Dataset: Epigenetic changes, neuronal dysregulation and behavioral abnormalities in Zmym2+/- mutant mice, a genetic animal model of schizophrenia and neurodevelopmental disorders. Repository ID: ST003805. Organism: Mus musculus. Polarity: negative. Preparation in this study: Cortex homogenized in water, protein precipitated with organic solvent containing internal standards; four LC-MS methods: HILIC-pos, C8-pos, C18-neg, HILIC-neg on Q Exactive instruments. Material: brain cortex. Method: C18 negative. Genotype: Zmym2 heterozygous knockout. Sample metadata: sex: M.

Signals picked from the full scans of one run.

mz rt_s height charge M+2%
87.925 273 6.5e5 - -
103.920 273 5.6e5 - -
88.988 276 9.2e5 - -
129.976 276 4.4e5 - -
146.962 276 3.5e5 - -
117.019 277 3.6e5 - -
103.920 277 5.7e5 - -
88.988 277 9.8e5 - -
122.976 279 6.4e5 - -
140.986 279 7.3e5 - -
98.956 280 7.6e5 - -
146.962 280 3.2e5 - -
88.988 282 9.0e5 - -
122.976 282 7.3e5 - -
129.976 282 4.3e5 - -
146.962 282 3.5e5 - -
88.988 284 9.1e5 - -
146.962 284 3.6e5 - -
103.920 284 5.6e5 - -
187.097 284 6.7e5 1 -
103.920 285 5.6e5 - -
117.019 285 3.5e5 - -
87.925 286 5.7e5 - -
88.988 287 9.8e5 - -
122.976 287 7.0e5 - -
103.920 287 5.5e5 - -
140.986 289 6.7e5 - -
122.976 289 6.8e5 - -
98.956 289 8.0e5 - -
103.920 289 5.3e5 - -
140.986 290 6.9e5 - -
122.976 291 7.5e5 - -
103.920 291 5.6e5 - -
88.988 291 9.5e5 - -
87.925 291 5.8e5 - -
460.175 292 3.1e5 1 -
146.962 292 3.4e5 - -
103.920 293 5.6e5 - -
103.920 295 5.5e5 - -
146.962 295 3.6e5 - -
